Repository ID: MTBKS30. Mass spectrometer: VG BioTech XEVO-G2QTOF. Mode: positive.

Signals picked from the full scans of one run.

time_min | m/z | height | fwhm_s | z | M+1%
12.79 | 282.995 | 5.6e2 | 1 | - | -
12.79 | 355.935 | 5.3e2 | 2 | - | -
12.79 | 241.052 | 4.5e2 | 1 | - | -
12.79 | 84.080 | 4.1e2 | 1 | - | -
12.79 | 97.028 | 3.4e2 | 1 | - | -
12.79 | 284.904 | 3.3e2 | 1 | - | -
12.79 | 238.987 | 3.2e2 | 1 | - | -
12.79 | 221.535 | 5.9e2 | 1 | - | -
12.79 | 465.170 | 4.2e2 | 2 | - | -
12.79 | 160.024 | 7.3e2 | 1 | - | -
12.79 | 304.896 | 5.9e2 | 1 | - | -
12.79 | 257.938 | 5.1e2 | 1 | - | -
12.79 | 191.023 | 5.0e2 | 1 | - | -
12.79 | 89.504 | 4.9e2 | 1 | - | -
12.79 | 283.982 | 3.8e2 | 2 | - | -
12.79 | 157.975 | 3.2e2 | 1 | - | -
12.79 | 505.186 | 7.8e2 | 1 | 1 | 27
12.79 | 343.923 | 6.1e2 | 2 | - | -
12.79 | 236.989 | 6.0e2 | 2 | - | -
12.79 | 180.006 | 4.5e2 | 1 | - | -
12.79 | 332.919 | 4.5e2 | 1 | - | -
12.79 | 295.887 | 4.4e2 | 1 | - | -
12.79 | 196.996 | 3.8e2 | 1 | - | -
12.79 | 73.532 | 3.8e2 | 1 | - | -
12.79 | 98.962 | 3.4e2 | 2 | - | -
12.80 | 113.101 | 8.5e2 | 2 | - | -
12.80 | 144.987 | 7.3e2 | 2 | - | -
12.80 | 99.968 | 5.8e2 | 1 | - | -
12.80 | 176.954 | 5.5e2 | 2 | - | -
12.80 | 174.959 | 5.4e2 | 1 | - | -
12.80 | 201.021 | 3.8e2 | 1 | - | -
12.80 | 226.014 | 3.7e2 | 1 | - | -
12.80 | 263.894 | 3.3e2 | 1 | - | -
12.80 | 132.531 | 8.3e2 | 2 | - | -
12.80 | 263.235 | 6.5e2 | 1 | - | -
12.80 | 125.971 | 5.9e2 | 1 | - | -
12.80 | 180.003 | 5.3e2 | 1 | - | -
12.80 | 117.959 | 5.2e2 | 4 | - | -
12.80 | 89.008 | 4.1e2 | 2 | - | -
12.80 | 113.518 | 4.0e2 | 2 | - | -
12.80 | 233.968 | 3.8e2 | 1 | - | -
12.80 | 138.979 | 3.8e2 | 1 | - | -
12.80 | 258.909 | 3.3e2 | 2 | - | -
12.80 | 293.882 | 7.7e2 | 1 | - | -
12.80 | 89.506 | 6.1e2 | 2 | - | -
12.80 | 153.959 | 5.8e2 | 2 | - | -
12.80 | 354.936 | 5.8e2 | 1 | - | -
12.80 | 176.951 | 5.6e2 | 1 | - | -
12.80 | 92.502 | 5.3e2 | 2 | - | -
12.80 | 92.005 | 4.5e2 | 2 | - | -
12.80 | 250.864 | 3.4e2 | 1 | - | -
12.80 | 126.971 | 3.4e2 | 1 | - | -
12.80 | 154.991 | 3.3e2 | 1 | - | -
12.80 | 289.978 | 8.2e2 | 1 | - | -
12.80 | 109.521 | 6.4e2 | 3 | - | -
12.80 | 190.977 | 5.9e2 | 2 | - | -
12.80 | 98.959 | 4.4e2 | 1 | - | -
12.80 | 147.951 | 3.6e2 | 1 | - | -
12.80 | 99.512 | 7.6e2 | 2 | - | -
12.80 | 100.508 | 3.5e2 | 2 | - | -
12.80 | 91.006 | 7.0e2 | 2 | - | -
12.80 | 100.511 | 4.3e2 | 2 | - | -
12.81 | 102.033 | 7.3e2 | 1 | - | -
12.81 | 256.920 | 3.4e2 | 1 | - | -
12.81 | 289.982 | 7.9e2 | 1 | - | -
12.81 | 203.970 | 5.1e2 | 2 | - | -
12.81 | 81.520 | 3.7e2 | 1 | - | -
12.81 | 220.541 | 3.5e2 | 1 | - | -
12.81 | 137.965 | 4.6e2 | 1 | - | -
12.81 | 99.970 | 3.3e2 | 2 | - | -
12.81 | 174.956 | 7.1e2 | 2 | - | -
12.81 | 108.022 | 4.2e2 | 1 | - | -
12.82 | 110.520 | 3.1e2 | 1 | - | -
12.82 | 165.986 | 4.5e2 | 1 | - | -
12.83 | 256.916 | 7.1e2 | 3 | - | -
12.83 | 167.999 | 4.1e2 | 2 | - | -
12.83 | 149.985 | 3.2e2 | 1 | - | -
12.83 | 224.989 | 4.4e2 | 1 | - | -
12.83 | 128.949 | 3.8e2 | 1 | - | -
12.83 | 91.009 | 3.6e2 | 1 | - | -
12.84 | 99.511 | 4.1e2 | 1 | - | -
12.84 | 160.983 | 3.4e2 | 1 | - | -
12.85 | 142.986 | 3.8e2 | 1 | - | -
12.86 | 125.964 | 3.9e2 | 1 | - | -
12.87 | 130.965 | 4.7e2 | 1 | - | -
12.87 | 149.987 | 8.2e2 | 3 | 1 | 14
12.87 | 183.967 | 3.1e2 | 1 | - | -
12.88 | 169.977 | 7.2e2 | 5 | - | -
12.88 | 224.990 | 3.4e2 | 2 | - | -
12.88 | 140.950 | 4.9e2 | 3 | - | -
12.88 | 158.003 | 3.9e2 | 3 | - | -
12.88 | 127.973 | 3.7e2 | 1 | - | -
12.88 | 181.978 | 3.1e2 | 2 | - | -
12.89 | 174.956 | 8.6e2 | 1 | 1 | 7
12.89 | 90.507 | 7.2e2 | 1 | - | -
12.89 | 130.968 | 3.6e2 | 1 | - | -
12.89 | 176.953 | 3.8e2 | 1 | - | -
12.89 | 242.983 | 3.3e2 | 2 | - | -
12.89 | 172.957 | 8.3e2 | 1 | - | -
12.90 | 249.918 | 3.2e2 | 1 | - | -
12.91 | 284.909 | 5.7e2 | 3 | - | -
12.91 | 249.913 | 4.9e2 | 2 | - | -
12.91 | 256.916 | 8.6e2 | 3 | - | -
12.91 | 258.889 | 4.1e2 | 1 | - | -
12.92 | 354.837 | 4.1e2 | 1 | - | -
12.92 | 258.912 | 4.0e2 | 2 | - | -
12.92 | 253.903 | 3.8e2 | 1 | - | -
12.92 | 353.834 | 3.6e2 | 2 | - | -
12.92 | 353.840 | 3.7e2 | 1 | - | -
12.92 | 169.979 | 4.3e2 | 1 | - | -
12.92 | 160.983 | 4.1e2 | 2 | - | -
12.92 | 341.807 | 3.6e2 | 1 | - | -
12.92 | 341.812 | 4.7e2 | 2 | - | -
12.92 | 243.885 | 3.5e2 | 1 | - | -
12.93 | 313.813 | 3.1e2 | 1 | - | -
12.93 | 284.915 | 5.0e2 | 2 | - | -
12.93 | 354.842 | 4.6e2 | 1 | - | -
12.93 | 166.985 | 3.2e2 | 1 | - | -
12.93 | 90.505 | 6.0e2 | 1 | - | -
12.93 | 213.886 | 3.4e2 | 1 | - | -
12.93 | 253.909 | 3.3e2 | 2 | - | -
12.94 | 199.986 | 3.2e2 | 1 | - | -
12.94 | 149.988 | 4.7e2 | 2 | - | -
12.94 | 242.882 | 3.3e2 | 2 | - | -
12.94 | 195.989 | 3.3e2 | 1 | - | -
12.94 | 156.992 | 3.1e2 | 1 | - | -
12.94 | 139.989 | 4.6e2 | 1 | - | -
12.95 | 186.983 | 6.0e2 | 1 | - | -
12.95 | 140.951 | 4.0e2 | 2 | - | -
12.95 | 182.961 | 6.9e2 | 4 | - | -
12.96 | 144.982 | 5.3e2 | 4 | - | -
12.96 | 90.507 | 4.8e2 | 2 | - | -
12.96 | 146.982 | 3.1e2 | 3 | - | -
12.96 | 213.889 | 3.3e2 | 2 | - | -
12.96 | 274.856 | 3.1e2 | 1 | - | -
12.96 | 171.993 | 5.0e2 | 2 | - | -
12.96 | 156.990 | 4.1e2 | 1 | - | -
12.97 | 165.979 | 7.9e2 | 3 | - | -
12.97 | 159.962 | 3.4e2 | 3 | - | -
12.97 | 155.991 | 4.3e2 | 0 | - | -
12.98 | 90.503 | 4.5e2 | 1 | - | -
12.98 | 113.016 | 3.4e2 | 2 | - | -
12.98 | 141.981 | 4.2e2 | 3 | - | -
12.98 | 111.520 | 3.8e2 | 2 | - | -
13.00 | 98.512 | 7.8e2 | 3 | - | -
13.00 | 109.021 | 3.9e2 | 3 | - | -
13.01 | 171.991 | 8.3e2 | 1 | - | -
13.01 | 158.004 | 3.6e2 | 1 | - | -
13.01 | 242.888 | 3.3e2 | 1 | - | -
13.02 | 199.985 | 5.0e2 | 1 | - | -
13.02 | 111.983 | 4.1e2 | 3 | - | -
13.02 | 137.985 | 3.3e2 | 1 | - | -
13.03 | 199.987 | 5.3e2 | 1 | - | -
13.03 | 110.520 | 7.4e2 | 7 | - | -
13.03 | 183.987 | 4.5e2 | 4 | - | -
13.03 | 169.964 | 7.7e2 | 2 | - | -
13.04 | 111.987 | 3.3e2 | 2 | - | -
13.04 | 142.957 | 3.2e2 | 1 | - | -
13.05 | 143.957 | 4.0e2 | 2 | - | -
13.05 | 144.983 | 3.3e2 | 1 | - | -
13.05 | 159.970 | 3.1e2 | 1 | - | -
13.05 | 137.987 | 3.2e2 | 1 | - | -
13.06 | 96.962 | 3.8e2 | 2 | - | -
13.06 | 258.883 | 3.6e2 | 1 | - | -
13.06 | 147.969 | 3.2e2 | 3 | - | -
13.06 | 139.989 | 4.3e2 | 4 | - | -
13.07 | 223.988 | 4.0e2 | 1 | - | -
13.07 | 142.961 | 3.8e2 | 1 | - | -
13.08 | 139.965 | 3.1e2 | 1 | - | -
13.08 | 142.958 | 3.6e2 | 1 | - | -
13.08 | 114.969 | 3.4e2 | 1 | - | -
13.08 | 149.988 | 3.2e2 | 3 | - | -
13.09 | 169.964 | 4.9e2 | 3 | - | -
13.09 | 98.512 | 5.4e2 | 5 | - | -
13.09 | 154.967 | 6.1e2 | 9 | - | -
13.09 | 199.991 | 5.8e2 | 2 | - | -
13.09 | 182.964 | 5.8e2 | 1 | - | -
13.09 | 142.965 | 3.3e2 | 1 | - | -
13.09 | 183.983 | 3.9e2 | 1 | - | -
13.09 | 241.885 | 4.7e2 | 2 | - | -
13.09 | 183.988 | 3.6e2 | 2 | - | -
13.10 | 158.004 | 3.1e2 | 1 | - | -
13.10 | 172.957 | 3.2e2 | 2 | - | -
13.11 | 142.961 | 3.9e2 | 2 | - | -
13.11 | 199.987 | 5.8e2 | 3 | - | -
13.11 | 182.961 | 5.0e2 | 6 | - | -
13.11 | 156.966 | 4.8e2 | 4 | - | -
13.12 | 139.963 | 4.9e2 | 6 | - | -
13.12 | 97.968 | 3.5e2 | 5 | - | -
13.13 | 90.506 | 3.3e2 | 4 | - | -
13.13 | 241.884 | 4.4e2 | 1 | - | -
13.13 | 169.963 | 3.8e2 | 1 | - | -
13.13 | 241.887 | 4.0e2 | 1 | - | -
13.13 | 202.952 | 6.2e2 | 3 | 1 | 20
13.13 | 143.958 | 5.2e2 | 1 | - | -
13.13 | 111.985 | 4.2e2 | 4 | - | -
13.14 | 199.990 | 4.4e2 | 1 | - | -
13.14 | 159.962 | 6.6e2 | 1 | - | -
13.14 | 186.983 | 3.2e2 | 1 | - | -
13.14 | 142.962 | 4.2e2 | 2 | - | -
13.15 | 126.974 | 4.4e2 | 1 | - | -
13.15 | 143.960 | 3.8e2 | 2 | - | -
13.16 | 241.884 | 4.5e2 | 2 | - | -
13.16 | 126.970 | 3.7e2 | 1 | - | -
13.16 | 154.965 | 5.7e2 | 1 | - | -
13.17 | 159.961 | 4.5e2 | 2 | - | -
13.17 | 195.992 | 3.6e2 | 2 | - | -
13.17 | 186.982 | 3.1e2 | 2 | - | -
13.18 | 142.961 | 5.3e2 | 3 | - | -
13.19 | 154.967 | 4.8e2 | 4 | - | -
13.19 | 128.971 | 3.2e2 | 3 | - | -
13.19 | 195.994 | 4.1e2 | 4 | - | -
13.20 | 97.969 | 5.4e2 | 2 | - | -
13.20 | 126.972 | 4.2e2 | 1 | 1 | 10
13.20 | 110.522 | 3.2e2 | 1 | - | -
13.21 | 186.977 | 3.3e2 | 1 | - | -
13.22 | 96.960 | 5.5e2 | 6 | - | -
13.22 | 199.989 | 5.9e2 | 2 | - | -
13.22 | 184.983 | 6.9e2 | 1 | - | -
13.22 | 258.887 | 4.3e2 | 3 | - | -
13.23 | 139.962 | 5.8e2 | 2 | - | -
13.23 | 183.987 | 3.6e2 | 1 | - | -
13.23 | 202.952 | 5.5e2 | 1 | - | -
13.23 | 97.969 | 4.8e2 | 1 | - | -
13.23 | 142.958 | 4.7e2 | 2 | - | -
13.23 | 154.968 | 4.0e2 | 1 | - | -
13.24 | 169.965 | 4.6e2 | 3 | - | -
13.25 | 154.963 | 3.4e2 | 1 | - | -
13.25 | 111.984 | 3.1e2 | 1 | - | -
13.25 | 142.961 | 5.6e2 | 2 | - | -
13.25 | 186.982 | 3.1e2 | 1 | - | -
13.26 | 258.882 | 3.2e2 | 2 | - | -
13.26 | 156.966 | 5.7e2 | 2 | - | -
13.27 | 183.986 | 3.5e2 | 1 | - | -
13.28 | 169.964 | 3.9e2 | 1 | - | -
13.28 | 154.992 | 6.1e2 | 1 | - | -
13.28 | 143.961 | 4.5e2 | 1 | - | -
13.28 | 199.988 | 4.5e2 | 3 | - | -
13.29 | 156.965 | 5.2e2 | 1 | - | -
13.29 | 258.887 | 3.7e2 | 3 | - | -
13.29 | 156.968 | 4.6e2 | 4 | - | -
13.29 | 180.990 | 3.1e2 | 1 | - | -
13.30 | 182.963 | 3.5e2 | 1 | - | -
13.31 | 142.957 | 3.1e2 | 1 | - | -
13.31 | 98.511 | 3.1e2 | 1 | - | -
13.32 | 111.023 | 4.3e2 | 1 | - | -
13.32 | 154.967 | 4.0e2 | 3 | - | -
13.32 | 111.019 | 5.8e2 | 1 | - | -
13.32 | 163.943 | 3.3e2 | 1 | - | -
13.32 | 163.936 | 3.2e2 | 1 | - | -
13.33 | 89.507 | 4.8e2 | 2 | - | -
13.33 | 117.934 | 4.1e2 | 5 | - | -
13.34 | 163.939 | 3.4e2 | 1 | - | -
13.35 | 182.960 | 4.2e2 | 4 | - | -
13.35 | 241.884 | 3.2e2 | 2 | - | -
13.36 | 114.968 | 3.2e2 | 1 | - | -
13.36 | 143.958 | 6.4e2 | 11 | - | -
13.36 | 154.965 | 3.4e2 | 1 | - | -
13.37 | 169.977 | 4.9e2 | 1 | - | -
13.37 | 163.942 | 3.9e2 | 2 | - | -
13.37 | 145.929 | 3.7e2 | 6 | - | -
13.37 | 142.960 | 6.5e2 | 9 | - | -
13.38 | 139.963 | 5.5e2 | 6 | - | -
13.38 | 111.019 | 4.2e2 | 3 | - | -
13.38 | 182.963 | 4.7e2 | 1 | - | -
13.39 | 111.023 | 3.4e2 | 1 | - | -
13.41 | 154.991 | 4.2e2 | 3 | - | -
13.41 | 156.961 | 3.5e2 | 1 | - | -
13.41 | 169.969 | 4.0e2 | 1 | - | -
13.41 | 142.957 | 3.1e2 | 1 | - | -
13.42 | 182.960 | 3.7e2 | 3 | - | -
13.43 | 142.963 | 4.8e2 | 2 | - | -
13.44 | 154.968 | 3.9e2 | 1 | - | -
13.45 | 139.965 | 4.6e2 | 3 | - | -
13.45 | 146.936 | 3.5e2 | 1 | - | -
13.46 | 171.993 | 4.7e2 | 1 | - | -
13.46 | 182.962 | 3.5e2 | 1 | - | -
13.47 | 154.990 | 3.8e2 | 1 | - | -
13.47 | 156.964 | 4.0e2 | 2 | - | -
13.48 | 171.990 | 3.4e2 | 1 | - | -
13.48 | 145.932 | 3.7e2 | 1 | - | -
13.48 | 258.888 | 3.2e2 | 1 | - | -
13.49 | 163.940 | 6.6e2 | 3 | - | -
13.49 | 184.985 | 5.3e2 | 5 | - | -
13.49 | 156.967 | 3.3e2 | 3 | - | -
13.49 | 169.973 | 3.3e2 | 1 | - | -
13.49 | 145.928 | 4.6e2 | 1 | - | -
13.49 | 184.989 | 5.0e2 | 2 | - | -
13.53 | 154.967 | 3.3e2 | 5 | - | -
13.53 | 182.960 | 4.4e2 | 1 | - | -
13.54 | 146.936 | 4.5e2 | 1 | - | -
13.54 | 258.888 | 3.3e2 | 1 | - | -
13.54 | 187.962 | 3.1e2 | 4 | - | -
13.54 | 97.968 | 5.5e2 | 2 | - | -
13.54 | 145.925 | 3.4e2 | 1 | - | -
13.55 | 117.934 | 5.5e2 | 6 | - | -
13.55 | 184.990 | 3.6e2 | 1 | - | -
13.55 | 142.961 | 5.8e2 | 10 | - | -
13.55 | 139.967 | 5.4e2 | 1 | 1 | 11
13.56 | 146.938 | 4.2e2 | 1 | - | -
13.57 | 145.928 | 4.8e2 | 2 | - | -
13.59 | 258.886 | 4.0e2 | 2 | - | -
13.59 | 117.938 | 4.5e2 | 1 | - | -
13.60 | 182.964 | 3.7e2 | 2 | - | -
13.61 | 184.983 | 3.6e2 | 1 | - | -
13.61 | 96.961 | 3.6e2 | 0 | - | -
13.62 | 159.968 | 8.1e2 | 6 | - | -
13.62 | 184.986 | 4.3e2 | 4 | - | -
13.62 | 139.965 | 3.7e2 | 1 | - | -
13.63 | 258.887 | 3.1e2 | 3 | - | -
13.65 | 139.963 | 6.9e2 | 6 | - | -
13.65 | 142.963 | 5.0e2 | 0 | - | -
13.67 | 187.961 | 3.6e2 | 1 | - | -
13.67 | 164.947 | 3.1e2 | 1 | - | -
13.68 | 107.950 | 4.6e2 | 4 | - | -
13.70 | 117.933 | 4.9e2 | 2 | - | -
13.70 | 145.932 | 3.2e2 | 1 | - | -
13.70 | 139.963 | 6.8e2 | 1 | - | -
13.71 | 184.982 | 3.3e2 | 1 | - | -
13.71 | 164.948 | 3.1e2 | 1 | - | -
13.73 | 136.952 | 5.1e2 | 10 | - | -
13.75 | 142.960 | 7.0e2 | 2 | - | -
13.75 | 184.986 | 3.2e2 | 4 | - | -
13.76 | 143.958 | 7.1e2 | 9 | - | -
13.76 | 117.935 | 5.0e2 | 3 | - | -
13.77 | 159.971 | 8.8e2 | 1 | - | -
13.78 | 145.930 | 4.9e2 | 2 | - | -
13.79 | 117.933 | 4.9e2 | 1 | - | -
13.81 | 142.960 | 5.2e2 | 3 | - | -
13.82 | 154.966 | 3.2e2 | 1 | - | -
13.82 | 164.947 | 4.4e2 | 3 | - | -
13.82 | 184.982 | 4.2e2 | 1 | - | -
13.82 | 184.984 | 3.8e2 | 2 | - | -
13.83 | 136.949 | 4.4e2 | 1 | - | -
13.84 | 146.937 | 7.3e2 | 8 | - | -
13.90 | 164.947 | 3.7e2 | 3 | - | -
13.90 | 184.984 | 3.2e2 | 3 | - | -
13.91 | 139.965 | 4.8e2 | 1 | - | -
13.91 | 136.956 | 4.1e2 | 1 | - | -
13.92 | 186.956 | 8.4e2 | 5 | - | -
13.93 | 146.938 | 6.2e2 | 1 | 1 | 18
13.93 | 145.929 | 3.8e2 | 2 | - | -
13.93 | 136.953 | 6.6e2 | 7 | - | -
13.94 | 146.935 | 3.8e2 | 1 | - | -
13.95 | 97.969 | 5.1e2 | 3 | - | -
13.96 | 184.983 | 4.4e2 | 3 | - | -
13.96 | 164.946 | 4.3e2 | 1 | - | -
13.97 | 145.929 | 4.4e2 | 1 | - | -
13.98 | 117.935 | 6.4e2 | 1 | - | -
13.99 | 146.937 | 7.3e2 | 6 | - | -
13.99 | 128.949 | 4.6e2 | 1 | - | -
14.00 | 164.949 | 3.9e2 | 3 | - | -
14.01 | 184.982 | 3.2e2 | 1 | - | -
14.04 | 142.959 | 7.0e2 | 5 | - | -
14.06 | 97.969 | 4.8e2 | 1 | - | -
14.06 | 164.947 | 4.1e2 | 7 | - | -
14.06 | 142.962 | 4.0e2 | 1 | - | -
14.08 | 161.968 | 3.2e2 | 1 | - | -
14.13 | 139.964 | 5.6e2 | 7 | - | -
14.13 | 107.951 | 4.4e2 | 4 | - | -
14.15 | 142.963 | 4.9e2 | 2 | - | -
14.15 | 96.961 | 3.3e2 | 1 | - | -
14.15 | 139.962 | 3.8e2 | 1 | - | -
14.16 | 156.965 | 3.3e2 | 2 | - | -
14.17 | 145.933 | 3.1e2 | 2 | - | -
14.18 | 159.965 | 7.4e2 | 2 | - | -
14.19 | 136.953 | 5.0e2 | 5 | - | -
14.19 | 107.953 | 3.1e2 | 1 | - | -
14.19 | 145.929 | 4.4e2 | 11 | - | -
14.19 | 142.960 | 4.8e2 | 6 | - | -
14.20 | 163.940 | 8.7e2 | 15 | - | -
14.20 | 139.963 | 4.2e2 | 6 | - | -
14.20 | 184.985 | 3.7e2 | 1 | - | -
14.21 | 143.959 | 6.4e2 | 2 | - | -
14.21 | 146.937 | 5.6e2 | 5 | - | -
14.23 | 97.969 | 4.1e2 | 1 | - | -
14.23 | 146.941 | 3.8e2 | 1 | - | -
14.23 | 159.968 | 8.6e2 | 8 | - | -
14.24 | 182.985 | 8.1e2 | 10 | - | -
14.24 | 97.966 | 3.6e2 | 1 | - | -
14.24 | 156.965 | 3.1e2 | 1 | - | -
14.24 | 159.966 | 8.1e2 | 1 | - | -
14.24 | 184.986 | 4.0e2 | 2 | - | -
14.25 | 145.927 | 5.2e2 | 1 | - | -
14.25 | 136.956 | 3.5e2 | 1 | - | -
14.25 | 164.947 | 3.7e2 | 2 | - | -
14.25 | 145.931 | 4.5e2 | 2 | - | -
14.26 | 117.937 | 3.2e2 | 1 | - | -
14.27 | 136.952 | 3.8e2 | 2 | - | -
14.28 | 184.986 | 4.7e2 | 1 | - | -
14.28 | 107.951 | 4.0e2 | 4 | - | -
14.29 | 159.969 | 6.6e2 | 4 | - | -
14.30 | 136.953 | 4.3e2 | 0 | - | -
14.30 | 145.928 | 3.9e2 | 1 | - | -
14.31 | 187.961 | 3.7e2 | 1 | - | -
14.33 | 136.949 | 3.5e2 | 1 | - | -
14.33 | 143.957 | 3.2e2 | 1 | - | -
14.34 | 184.988 | 3.7e2 | 3 | - | -
14.34 | 142.956 | 3.1e2 | 1 | - | -
14.34 | 159.964 | 4.4e2 | 1 | - | -
